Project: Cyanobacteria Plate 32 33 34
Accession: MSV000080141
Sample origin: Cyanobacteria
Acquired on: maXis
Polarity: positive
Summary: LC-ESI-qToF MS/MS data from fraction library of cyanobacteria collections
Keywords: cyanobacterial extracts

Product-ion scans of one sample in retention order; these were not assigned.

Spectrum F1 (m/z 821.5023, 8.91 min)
Top: 313.273 | High: 585.449 | Mid: 171.115; 200.164; 314.276; 347.222; 586.453; 603.460 | Low: 135.080; 145.102; 239.241; 245.092; 255.175; 257.249; 273.187; 315.279; 329.209; 365.233; 383.198; 465.348; 483.320; 485.318; 567.437; 604.464; 621.418; 622.421; 819.486; 821.499

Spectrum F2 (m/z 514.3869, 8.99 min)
Top: 514.386 | Mid: 239.234; 242.215; 264.192 | Low: 109.103; 112.079; 151.144; 167.140; 183.171; 224.201; 243.216; 257.249; 497.428

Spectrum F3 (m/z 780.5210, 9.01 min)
Top: 780.523 | Mid: 200.163; 201.167 | Low: 95.087; 133.095; 137.098; 145.102; 161.098; 173.130; 202.137; 202.167; 207.137; 303.138; 313.275; 423.354; 585.441; 586.446; 599.424; 601.438; 603.456; 703.298; 759.536; 760.547; 776.562; 777.572; 778.430; 778.466; 778.505

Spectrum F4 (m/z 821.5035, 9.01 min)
Top: 313.273 | High: 314.277; 585.447; 821.500 | Mid: 171.121; 175.108; 189.125; 200.162; 245.093; 255.171; 347.219; 497.306; 586.457; 603.462; 621.418; 622.425; 719.440; 735.426; 819.484; 819.595 | Low: 109.097; 169.098; 239.232; 257.246; 274.189; 485.326; 775.462; 776.462

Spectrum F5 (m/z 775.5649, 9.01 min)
Top: 200.164 | High: 775.568 | Mid: 156.137; 201.168; 758.541 | Low: 144.100; 244.187; 313.275; 759.546

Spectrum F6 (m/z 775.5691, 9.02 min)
Top: 200.165 | Mid: 201.166; 775.568 | Low: 144.101; 156.138; 233.190; 758.542; 759.547

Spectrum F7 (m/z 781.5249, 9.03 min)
Top: 781.527 | Mid: 200.164; 313.275 | Low: 145.103; 151.077; 157.099; 201.168; 202.168; 257.188; 271.165; 273.186; 314.277; 345.209; 365.227; 585.458; 586.457; 601.445; 602.450; 603.460; 604.466; 621.472; 701.306; 760.545; 777.581; 778.491; 778.554; 779.428; 779.486

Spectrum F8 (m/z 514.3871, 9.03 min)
Top: 514.387 | Mid: 161.128; 189.160; 239.236; 242.211; 257.248; 264.191 | Low: 123.118; 133.096; 183.172; 188.059

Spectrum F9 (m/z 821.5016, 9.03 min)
Top: 313.273 | High: 585.451; 821.501 | Mid: 200.162; 201.166; 255.177; 314.274; 347.222; 465.355; 497.306; 586.452; 603.462; 819.495; 819.594 | Low: 147.113; 149.100; 157.105; 171.119; 175.110; 239.238; 257.237; 348.223; 415.162; 587.457; 604.470; 628.404; 735.438; 818.537

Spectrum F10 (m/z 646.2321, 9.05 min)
Top: 643.233; 644.236 | Mid: 549.208; 593.198; 625.222; 646.233 | Low: 484.223; 503.242; 510.177; 519.194; 520.206; 521.189; 535.170; 537.206; 538.204; 539.210; 551.202; 554.195; 555.213; 566.203; 584.214; 585.213; 586.213; 594.198; 595.194; 612.216; 626.224; 627.230

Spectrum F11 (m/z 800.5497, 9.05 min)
Top: 313.273 | High: 585.453 | Mid: 119.087; 160.120; 171.119; 275.200; 311.263; 314.277; 347.227; 497.306; 587.460; 603.459; 604.467; 619.471 | Low: 157.100; 163.147; 175.113; 181.101; 185.135; 197.134; 227.134; 237.163; 257.186; 267.158; 289.183; 545.414; 601.454; 653.369

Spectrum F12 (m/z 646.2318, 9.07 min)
Top: 643.232 | High: 644.234 | Mid: 537.208; 593.190; 628.228; 646.233 | Low: 475.207; 483.220; 504.168; 519.193; 520.157; 520.191; 522.164; 523.189; 538.202; 539.201; 549.202; 551.202; 555.213; 556.221; 565.199; 586.211; 594.200; 595.185; 608.256; 625.223; 626.223; 627.218

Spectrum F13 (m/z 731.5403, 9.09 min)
Top: 200.164 | Mid: 201.167; 714.515; 731.541 | Low: 121.065; 144.100; 156.138; 277.231; 454.235; 715.518; 716.528; 729.539

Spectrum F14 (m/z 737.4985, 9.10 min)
Top: 737.500 | Low: 145.104; 187.147; 200.164; 201.164; 289.175; 313.267; 733.543; 734.543; 735.481

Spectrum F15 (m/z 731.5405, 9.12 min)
Top: 200.165 | Mid: 201.167; 714.515; 731.540 | Low: 144.101; 156.138; 277.217; 715.517

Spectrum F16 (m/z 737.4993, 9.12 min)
Top: 737.500 | Low: 159.117; 200.163; 201.166; 202.171; 285.240; 371.228; 557.416; 563.345; 716.507; 717.530; 733.548; 734.437; 734.545; 735.451; 735.517

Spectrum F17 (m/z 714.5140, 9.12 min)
Top: 200.164 | Mid: 201.167; 313.273 | Low: 105.070; 137.063; 144.101; 170.114; 183.118; 326.190; 532.470; 711.526; 712.344; 712.422; 714.503

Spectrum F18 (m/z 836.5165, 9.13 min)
Top: 313.275 | Mid: 314.277; 497.307; 585.447; 803.485 | Low: 97.103; 187.098; 243.086; 245.101; 255.171; 273.182; 315.285; 329.167; 365.225; 399.190; 425.327; 426.341; 441.344; 499.315; 601.438; 605.466; 621.454; 637.421; 638.411; 639.436; 656.446; 804.497; 836.513

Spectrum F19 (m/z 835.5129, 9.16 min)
Top: 313.273 | Mid: 239.232; 314.279; 347.228; 425.326; 497.302; 567.415; 585.447; 601.441; 637.425; 748.491; 835.506 | Low: 129.058; 141.043; 169.100; 191.107; 255.174; 257.240; 329.186; 365.231; 383.204; 399.198; 465.345; 586.463; 639.422; 790.459; 803.490; 832.567

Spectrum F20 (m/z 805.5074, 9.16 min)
Top: 805.509 | High: 497.310 | Low: 97.030; 109.026; 127.041; 173.130; 239.234; 243.078; 313.274; 314.277; 315.277; 331.190; 332.195; 333.199; 385.204; 464.370; 475.323; 498.310; 498.393; 499.318; 549.267; 550.271; 550.334; 604.465; 643.456; 717.422; 802.481; 803.491

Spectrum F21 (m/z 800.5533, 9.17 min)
Top: 313.273 | Mid: 227.126; 267.158; 314.276; 465.356; 505.386; 585.447; 586.450; 603.464 | Low: 107.083; 111.079; 117.070; 121.065; 131.088; 143.085; 151.110; 157.099; 171.115; 175.112; 227.180; 273.183; 331.188; 331.283; 451.343; 491.373; 497.312; 604.458; 765.517

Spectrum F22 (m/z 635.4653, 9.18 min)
Top: 465.223; 503.244; 535.271; 552.272; 565.248 | High: 421.237; 451.212; 507.274; 537.250; 561.250; 579.261 | Mid: 407.220; 466.237; 480.255; 491.235; 492.232; 501.234; 508.288; 521.252; 523.237; 533.248; 547.233; 551.268; 593.273; 595.294; 622.266; 633.261; 635.467

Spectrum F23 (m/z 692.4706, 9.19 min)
Top: 692.470 | Mid: 200.163; 201.168 | Low: 150.138; 202.175; 266.178; 313.275; 442.276; 672.488; 673.478; 689.476

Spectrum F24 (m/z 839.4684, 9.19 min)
Top: 313.273; 839.469 | High: 314.276; 497.308; 803.493 | Mid: 255.170; 329.170; 331.189; 498.311; 585.456; 587.469; 605.475; 638.437; 804.497; 805.506 | Low: 127.040; 131.090; 243.084; 256.184; 273.187; 275.205; 315.277; 365.186; 383.202; 475.320; 548.254; 667.392; 807.517

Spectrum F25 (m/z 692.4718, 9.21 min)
Top: 692.473 | Low: 145.103; 147.114; 200.165; 201.168; 234.198; 313.272; 327.202; 442.271; 671.488; 672.495; 688.522; 689.516; 690.447

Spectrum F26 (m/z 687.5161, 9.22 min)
Top: 200.164 | Mid: 201.167; 670.485; 687.513 | Low: 144.104; 156.138; 277.215; 671.488

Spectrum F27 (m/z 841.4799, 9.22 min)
Top: 313.272; 841.482 | High: 497.309; 805.509; 807.525; 839.467 | Mid: 273.187; 314.280; 331.183; 385.205; 498.315; 586.453; 587.466; 588.470; 605.474; 803.499; 804.496; 806.514; 808.527 | Low: 205.126; 239.232; 275.201; 329.171; 550.272; 585.444; 623.432; 693.415; 809.519

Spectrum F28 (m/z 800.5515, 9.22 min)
Top: 313.273 | Mid: 227.128; 273.182; 314.277; 347.221; 451.341; 465.360; 466.358; 497.309; 585.450; 603.462 | Low: 107.048; 109.100; 163.110; 171.117; 185.097; 239.235; 255.173; 311.260; 365.234; 383.198; 505.384; 549.257; 586.456; 587.458; 604.466; 605.470; 621.437

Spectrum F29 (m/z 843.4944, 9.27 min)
Top: 843.489 | High: 497.306; 805.498; 807.519; 841.479 | Mid: 313.273; 314.275; 331.186; 333.207; 498.309; 549.269; 587.460; 653.382; 667.405; 668.403; 693.404; 806.505; 808.529; 809.526; 840.541 | Low: 349.234; 443.344; 499.312; 606.486; 607.498; 630.503; 654.388; 839.462

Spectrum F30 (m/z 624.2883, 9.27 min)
Top: 622.027; 624.290 | High: 313.273; 465.353; 545.251; 546.257; 573.251; 605.277 | Mid: 310.930; 314.276; 393.976; 421.237; 455.992; 459.206; 475.984; 477.225; 477.976; 486.206; 503.247; 535.272; 540.018; 565.287; 574.251; 586.419; 591.261; 606.277; 609.374; 621.418

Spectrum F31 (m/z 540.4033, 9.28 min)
Top: 540.402 | Mid: 264.194 | Low: 265.195

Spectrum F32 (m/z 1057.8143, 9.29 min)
Top: 540.403 | High: 541.406 | Mid: 264.193 | Low: 265.197; 542.408

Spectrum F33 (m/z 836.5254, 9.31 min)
Top: 313.273 | Mid: 314.278; 383.191; 585.448; 621.425 | Low: 123.116; 131.087; 149.099; 157.100; 171.116; 173.099; 181.102; 213.159; 237.165; 255.174; 256.179; 257.247; 258.253; 291.143; 329.170; 465.339; 497.309; 586.452; 587.462; 622.425; 623.432; 653.378; 805.508

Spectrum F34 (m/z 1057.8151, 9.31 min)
Top: 540.402 | High: 541.405 | Mid: 542.407 | Low: 264.194; 265.194; 1053.687

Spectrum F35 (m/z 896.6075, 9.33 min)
Top: 233.154 | Mid: 234.154; 277.179; 896.611 | Low: 216.136; 278.180; 541.412; 894.613

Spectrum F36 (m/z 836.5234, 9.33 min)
Top: 313.272 | Mid: 275.201; 314.275; 383.198; 497.303; 585.450; 587.465; 621.436 | Low: 131.086; 157.103; 159.121; 171.118; 191.143; 211.145; 255.172; 257.191; 276.194; 293.217; 329.209; 331.289; 347.224; 465.360; 586.460; 588.466; 605.477; 622.428; 623.416; 639.420

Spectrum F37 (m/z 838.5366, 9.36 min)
Top: 313.274 | High: 314.276 | Mid: 215.177; 275.202; 315.291; 329.210; 497.312; 585.453; 587.469; 605.473; 606.480; 805.507; 806.518 | Low: 119.083; 135.079; 211.152; 385.214; 387.213; 425.324; 519.297; 621.426; 622.445; 639.432; 641.453; 803.492; 807.521; 835.516; 836.517

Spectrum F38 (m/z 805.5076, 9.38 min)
Top: 805.509 | High: 313.273; 497.310; 803.495 | Mid: 314.274; 331.186; 498.311 | Low: 107.084; 137.131; 147.118; 149.137; 197.091; 203.047; 255.173; 303.063; 311.170; 329.176; 383.190; 425.317; 476.327; 549.264; 586.456; 587.475; 588.478; 621.427; 623.448; 665.379; 705.272

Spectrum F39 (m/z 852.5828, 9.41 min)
Top: 233.154 | High: 852.582 | Mid: 234.157; 277.179; 278.181 | Low: 171.111; 173.124; 235.155; 497.300; 645.318; 849.518; 850.536

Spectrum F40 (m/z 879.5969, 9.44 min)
Top: 216.141 | Mid: 217.146; 879.599 | Low: 218.139; 237.164; 255.175; 313.274; 586.461

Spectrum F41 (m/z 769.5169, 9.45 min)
Top: 769.520 | Mid: 311.257; 313.274; 654.486; 767.455 | Low: 131.090; 145.098; 155.083; 159.114; 191.144; 257.184; 285.224; 314.277; 349.228; 447.280; 501.309; 586.450; 587.456; 589.472; 594.485; 611.477; 636.480; 638.508; 693.251; 697.440; 766.500; 767.568

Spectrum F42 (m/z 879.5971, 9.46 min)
Top: 216.141 | Mid: 217.144; 879.595 | Low: 121.100; 160.074; 218.137; 219.140; 313.275; 314.280; 695.430; 877.538

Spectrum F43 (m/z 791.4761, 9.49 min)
Top: 791.472 | Mid: 233.156; 467.257; 489.248; 490.251; 543.294; 789.513 | Low: 173.133; 183.112; 187.153; 201.069; 213.159; 277.185; 305.210; 313.276; 314.272; 359.263; 544.303; 609.447; 613.484; 709.278; 712.275; 788.475

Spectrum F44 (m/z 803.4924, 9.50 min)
Top: 803.490 | High: 497.311 | Mid: 313.273; 498.310 | Low: 137.132; 139.111; 163.072; 185.043; 187.116; 227.177; 233.152; 257.188; 303.066; 314.282; 315.271; 329.172; 333.212; 465.358; 505.380; 506.392; 547.255; 569.338; 585.452; 586.437; 602.447; 621.457; 653.384; 801.493

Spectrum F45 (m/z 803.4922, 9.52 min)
Top: 803.491 | High: 497.310 | Mid: 313.273 | Low: 107.049; 123.114; 145.047; 147.118; 149.055; 185.043; 239.238; 243.081; 255.176; 257.250; 303.068; 314.275; 315.278; 329.173; 330.178; 347.222; 498.312; 499.312; 505.389; 547.248; 548.252; 569.324; 602.451; 603.455; 641.431

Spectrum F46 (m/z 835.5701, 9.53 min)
Top: 216.142 | Mid: 217.144; 835.565 | Low: 129.071; 160.079; 218.138; 313.272; 497.304

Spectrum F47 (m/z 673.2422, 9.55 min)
Top: 673.240 | High: 586.233 | Mid: 513.207; 546.220; 571.209; 577.241 | Low: 458.203; 499.187; 500.194; 502.183; 505.228; 514.207; 515.198; 520.228; 537.205; 539.200; 545.211; 549.247; 572.217; 573.205; 581.194; 583.191; 585.223; 587.236; 588.232; 589.234; 641.211; 655.519

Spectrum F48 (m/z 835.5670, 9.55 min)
Top: 216.142 | High: 313.274 | Mid: 160.078; 217.143; 497.305 | Low: 141.055; 159.116; 187.143; 218.136; 227.112; 229.191; 233.190; 314.275; 361.197; 362.192; 401.198; 498.317; 499.315; 579.279; 585.458; 621.421; 627.375; 639.443; 640.440; 701.363; 831.521; 832.552; 833.529

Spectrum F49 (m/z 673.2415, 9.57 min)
Top: 673.242 | Mid: 458.208; 513.199; 571.203; 573.210; 577.245; 586.232; 587.238; 588.234 | Low: 109.105; 478.229; 491.369; 505.254; 514.214; 515.202; 516.219; 527.214; 535.221; 545.220; 546.215; 551.260; 558.185; 572.211; 574.195; 581.189; 583.192; 586.329; 637.274

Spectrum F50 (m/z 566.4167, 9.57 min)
Top: 566.418 | Mid: 264.192 | Low: 142.937; 265.197; 563.440

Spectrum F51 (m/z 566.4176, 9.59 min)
Top: 566.417 | Mid: 264.193 | Low: 142.941; 147.118; 265.195; 507.372
